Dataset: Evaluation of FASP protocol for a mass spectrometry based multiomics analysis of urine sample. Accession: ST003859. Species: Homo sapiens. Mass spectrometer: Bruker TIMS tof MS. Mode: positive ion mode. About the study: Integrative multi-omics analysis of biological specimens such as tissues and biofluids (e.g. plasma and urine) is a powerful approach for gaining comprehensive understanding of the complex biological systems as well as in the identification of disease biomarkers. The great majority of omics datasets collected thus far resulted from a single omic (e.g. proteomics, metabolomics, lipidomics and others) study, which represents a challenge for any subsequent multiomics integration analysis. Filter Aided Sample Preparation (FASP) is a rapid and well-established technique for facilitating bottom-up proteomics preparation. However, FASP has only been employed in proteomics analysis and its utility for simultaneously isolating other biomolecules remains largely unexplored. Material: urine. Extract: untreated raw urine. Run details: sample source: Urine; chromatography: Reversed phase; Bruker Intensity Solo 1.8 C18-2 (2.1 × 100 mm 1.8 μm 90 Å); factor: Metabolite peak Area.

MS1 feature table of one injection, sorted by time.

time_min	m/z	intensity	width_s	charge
6.16	238.053	3.2e3	6	-
6.16	283.170	2.5e3	6	-
6.16	431.112	2.0e3	12	-
6.17	535.149	6.6e3	5	1
6.17	127.073	4.5e3	5	-
6.17	209.078	2.8e3	6	-
6.17	255.081	2.4e3	9	-
6.17	303.103	2.3e3	5	-
6.17	428.186	2.0e3	5	1
6.17	55.017	2.0e3	13	-
6.17	122.027	1.9e3	6	-
6.17	285.091	1.7e3	6	-
6.18	60.080	8.5e3	5	-
6.18	343.095	7.6e3	6	1
6.18	332.069	2.6e3	7	-
6.18	384.196	2.4e3	5	-
6.18	210.157	2.3e3	4	-
6.18	330.143	2.1e3	6	-
6.18	362.080	2.0e3	7	-
6.18	134.058	1.8e3	8	-
6.18	528.164	1.8e3	5	-
6.19	681.234	6.1e3	5	1
6.19	218.039	5.0e3	6	1
6.19	241.103	3.9e3	5	-
6.19	223.093	3.7e3	6	-
6.19	384.124	2.7e3	8	-
6.19	434.160	2.7e3	5	1
6.19	560.216	2.5e3	4	-
6.19	236.091	2.4e3	11	-
6.19	69.033	2.1e3	7	-
6.19	305.152	1.8e3	5	-
6.19	417.134	1.7e3	6	-
6.20	290.192	6.7e3	7	1
6.20	293.109	4.5e3	6	-
6.20	342.187	3.2e3	5	1
6.20	439.116	2.9e3	5	-
6.20	327.150	2.3e3	4	-
6.21	313.135	8.7e3	4	1
6.21	225.058	3.1e3	6	-
6.21	189.073	2.7e3	6	-
6.21	1073.947	2.6e3	5	2
6.21	565.159	2.5e3	5	1
6.22	160.037	3.4e3	4	-
6.22	108.019	3.1e3	6	-
6.22	62.059	3.1e3	8	-
6.22	403.165	2.9e3	8	1
6.22	340.134	2.2e3	4	-
6.22	129.053	2.2e3	5	-
6.22	313.675	2.2e3	4	-
6.22	415.118	2.0e3	7	1
6.22	169.083	1.8e3	8	-
6.22	367.096	1.8e3	6	-
6.23	311.156	2.4e3	5	-
6.23	385.108	1.9e3	8	-
6.24	188.104	4.6e3	5	-
6.24	239.088	3.4e3	6	-
6.24	221.078	2.6e3	6	-
6.24	437.100	1.7e3	6	-
6.25	320.119	7.0e3	5	1
6.25	50.014	4.5e3	6	-
6.25	166.120	4.2e3	4	-
6.25	257.183	3.8e3	4	-
6.25	274.113	3.2e3	5	-
6.25	317.203	3.0e3	5	-
6.25	396.134	3.0e3	5	-
6.25	453.155	2.8e3	6	1
6.25	52.030	2.3e3	5	-
6.25	361.109	2.1e3	6	-
6.25	77.038	2.1e3	7	-
6.25	295.161	1.9e3	10	-
6.25	285.177	1.9e3	3	-
6.26	304.208	6.5e3	5	1
6.26	283.162	3.0e3	5	-
6.26	563.754	2.0e3	7	2
6.27	67.053	3.5e3	6	-
6.27	53.038	3.1e3	10	-
6.28	241.115	7.7e3	5	1
6.28	123.042	5.2e3	6	-
6.28	327.198	3.1e3	4	-
6.28	53.001	2.8e3	9	-
6.28	195.073	2.7e3	9	-
6.28	301.136	2.5e3	6	-
6.28	328.171	1.8e3	8	-
6.28	166.084	5.7e3	13	-
6.28	342.197	5.4e3	5	1
6.28	319.132	3.7e3	6	-
6.28	297.149	3.3e3	5	-
6.28	134.094	2.6e3	5	-
6.28	301.081	2.6e3	5	-
6.28	180.061	2.5e3	10	-
6.29	69.069	6.0e3	5	-
6.29	325.085	4.1e3	8	-
6.29	276.130	2.7e3	3	-
6.29	158.079	2.6e3	9	-
6.29	55.053	2.3e3	9	-
6.29	182.078	2.3e3	14	-
6.30	420.171	5.4e3	5	1
6.30	357.124	3.4e3	9	-
6.30	330.114	3.1e3	6	-
6.30	145.132	2.4e3	6	-
